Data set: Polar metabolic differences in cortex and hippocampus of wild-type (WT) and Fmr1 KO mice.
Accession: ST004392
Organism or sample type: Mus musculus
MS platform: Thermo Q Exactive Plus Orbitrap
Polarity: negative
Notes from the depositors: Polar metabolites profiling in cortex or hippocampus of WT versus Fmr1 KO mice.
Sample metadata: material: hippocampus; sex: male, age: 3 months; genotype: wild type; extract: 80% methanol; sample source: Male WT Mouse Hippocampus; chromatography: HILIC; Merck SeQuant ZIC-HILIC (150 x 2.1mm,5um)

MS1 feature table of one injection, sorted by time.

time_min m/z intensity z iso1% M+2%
2.07 550.049 2.6e5 - - -
2.07 637.972 2.4e5 3 89 -
2.07 697.813 2.3e5 2 42 -
2.07 531.010 2.3e5 2 86 -
2.07 236.092 2.1e5 - - -
2.07 261.134 2.1e5 - - -
2.07 623.194 1.9e5 1 23 -
2.07 697.563 1.7e5 - - -
2.07 596.776 1.6e5 2 112 -
2.07 555.053 1.6e5 - - -
2.07 287.186 1.5e5 - - -
2.07 676.808 1.5e5 - - -
2.07 325.201 1.1e5 - - -
2.07 695.067 1.1e5 - - -
2.07 610.287 1.0e5 - - -
2.07 555.454 9.4e4 - - -
2.07 628.301 8.4e4 - - -
2.07 329.197 7.5e4 - - -
2.07 493.281 6.1e4 - - -
2.07 481.281 5.9e4 - - -
2.07 453.283 5.9e4 - - -
2.07 452.168 5.6e4 - - -
2.07 319.176 5.5e4 - - -
2.07 495.297 5.3e4 - - -
2.07 531.762 5.0e4 - - -
2.07 311.187 4.8e4 - - -
2.07 300.157 4.6e4 - - -
2.07 313.202 4.5e4 - - -
2.07 604.485 4.4e4 - - -
2.07 385.223 4.4e4 - - -
2.08 608.034 4.0e5 - - -
2.08 157.086 3.8e5 - - -
2.08 805.044 3.4e5 - - -
2.08 541.446 3.3e5 - - -
2.08 381.124 3.3e5 1 24 -
2.08 541.245 3.2e5 - - -
2.08 541.045 3.2e5 - - -
2.08 773.939 2.8e5 - - -
2.08 946.515 2.8e5 - - -
2.08 202.108 2.7e5 - - -
2.08 557.848 2.6e5 - - -
2.08 183.102 2.5e5 - - -
2.08 103.557 2.4e5 - - -
2.08 243.160 2.4e5 - - -
2.08 79.856 2.3e5 - - -
2.08 628.804 2.2e5 - - -
2.08 301.166 2.1e5 - - -
2.08 89.563 1.9e5 - - -
2.08 215.092 1.9e5 - - -
2.08 257.176 1.8e5 - - -
2.08 551.252 1.7e5 - - -
2.08 315.181 1.6e5 - - -
2.08 965.515 1.6e5 - - -
2.08 478.228 1.4e5 - - -
2.08 541.646 1.4e5 - - -
2.08 456.181 1.4e5 - - -
2.08 232.064 1.3e5 - - -
2.08 563.856 1.2e5 - - -
2.08 617.799 1.2e5 2 107 -
2.08 229.155 1.2e5 - - -
2.08 634.806 1.1e5 - - -
2.08 360.149 1.1e5 - - -
2.08 551.001 1.0e5 - - -
2.08 238.127 9.9e4 - - -
2.08 273.171 9.2e4 - - -
2.08 624.555 8.9e4 - - -
2.08 301.202 8.8e4 - - -
2.08 309.101 8.6e4 - - -
2.08 521.733 8.6e4 - - -
2.08 258.171 8.0e4 - - -
2.08 330.149 7.7e4 - - -
2.08 540.941 7.6e4 - - -
2.09 608.285 2.5e5 - - -
2.09 432.181 1.1e5 - - -
2.09 417.213 7.7e4 - - -
2.09 472.212 6.7e4 - - -
2.09 291.145 4.6e4 - - -
2.09 500.207 4.5e4 - - -
2.09 555.655 4.4e4 - - -
2.11 890.639 2.1e5 - - -
2.11 676.557 1.4e5 2 86 -
2.11 478.479 1.0e5 - - -
2.11 633.051 8.0e4 - - -
2.11 695.317 7.1e4 - - -
2.11 239.059 6.3e4 - - -
2.11 677.310 5.6e4 - - -
2.11 557.329 4.8e4 - - -
2.11 598.309 4.8e4 - - -
2.13 200.173 1.1e5 - - -
2.13 930.989 9.5e4 - - -
2.13 570.169 6.1e4 2 56 -
2.16 208.015 7.9e4 - - -
2.16 141.091 7.8e4 - - -
2.16 380.110 4.7e4 - - -
2.16 314.107 4.1e4 - - -
2.16 624.316 4.3e4 - - -
2.18 118.903 7.1e4 - - -
2.18 116.079 6.6e4 - - -
2.18 850.573 5.9e4 - - -
2.18 808.551 5.4e4 - - -
2.18 183.102 4.8e4 - - -
2.18 811.533 4.5e4 - - -
2.20 124.050 1.0e5 - - -
2.20 172.097 8.3e4 - - -
2.20 229.941 7.1e4 - - -
2.20 838.562 5.2e4 - - -
2.25 220.064 1.3e5 - - -
2.28 938.988 6.6e4 - - -
2.28 169.086 5.9e4 - - -
2.28 214.967 5.5e4 - - -
2.28 918.077 4.4e4 - - -
2.28 199.133 4.4e4 - - -
2.33 134.006 2.6e5 - - -
2.33 199.006 1.5e5 - - -
2.33 165.040 8.6e4 - - -
2.33 192.066 5.9e4 - - -
2.35 215.959 5.8e4 - - -
2.35 137.060 4.5e4 - - -
2.37 196.010 1.3e5 - - -
2.37 143.070 9.7e4 - - -
2.37 174.022 9.0e4 - - -
2.37 149.023 8.9e4 - - -
2.37 117.018 5.1e4 - - -
2.40 137.023 1.0e5 - - -
2.40 172.990 6.1e4 - - -
2.40 273.092 5.2e4 - - -
2.42 210.078 8.8e4 - - -
2.42 150.001 7.3e4 - - -
2.42 174.066 5.6e4 - - -
2.42 203.093 5.4e4 - - -
2.42 165.077 4.4e4 - - -
2.45 118.040 2.8e5 - - -
2.45 187.061 1.1e5 - - -
2.45 151.039 1.1e5 - - -
2.45 133.040 9.1e4 - - -
2.45 191.057 8.0e4 - - -
2.45 116.024 7.3e4 - - -
2.45 161.082 7.2e4 - - -
2.45 215.056 5.8e4 - - -
2.45 196.062 5.6e4 - - -
2.45 174.078 5.6e4 - - -
2.45 168.029 5.3e4 - - -
2.45 169.051 5.1e4 - - -
2.45 171.011 4.1e4 - - -
2.45 255.100 4.1e4 - - -
2.47 138.019 3.1e5 - - -
2.47 211.061 9.5e4 - - -
2.47 164.034 5.8e4 - - -
2.50 180.033 1.9e5 - - -
2.50 123.019 6.3e4 - - -
2.52 131.070 1.8e5 - - -
2.52 773.437 5.2e4 - - -
2.52 74.989 4.6e4 - - -
2.54 91.021 1.7e5 - - -
2.54 723.691 4.6e4 - - -
2.57 131.035 3.6e5 - - -
2.57 163.062 2.5e5 - - -
2.57 123.055 2.1e5 - - -
2.57 124.050 1.8e5 - - -
2.57 110.035 1.4e5 - - -
2.57 172.062 1.3e5 - - -
2.57 177.077 1.3e5 - - -
2.57 114.018 9.5e4 - - -
2.57 158.046 8.9e4 - - -
2.57 95.024 8.9e4 - - -
2.57 184.062 8.8e4 - - -
2.57 93.008 8.6e4 - - -
2.57 190.073 6.7e4 - - -
2.57 135.055 6.6e4 - - -
2.57 99.019 6.5e4 - - -
2.57 164.046 6.1e4 - - -
2.57 165.077 6.0e4 - - -
2.57 152.045 5.9e4 - - -
2.57 135.030 5.7e4 - - -
2.57 111.055 5.4e4 - - -
2.57 135.066 5.3e4 - - -
2.57 96.008 4.9e4 - - -
2.57 127.050 4.9e4 - - -
2.57 89.013 4.8e4 - - -
2.57 162.078 4.5e4 - - -
2.57 191.093 4.3e4 - - -
2.57 142.040 4.3e4 - - -
2.57 100.039 4.2e4 - - -
2.57 150.030 4.2e4 - - -
2.59 86.023 7.9e4 - - -
2.62 208.028 4.9e4 - - -
2.66 181.991 5.7e4 - - -
2.69 125.034 2.7e5 - - -
2.69 235.170 4.5e4 - - -
2.69 135.944 4.0e4 - - -
2.71 204.123 2.3e5 - - -
2.74 78.781 6.9e4 - - -
2.76 78.744 1.3e5 - - -
2.76 928.974 6.7e4 - - -
2.76 719.032 6.5e4 - - -
2.79 125.034 4.2e5 - - -
2.79 78.707 1.2e5 - - -
2.79 925.979 4.6e4 - - -
2.79 279.233 4.4e4 - - -
2.81 91.029 4.6e5 - - -
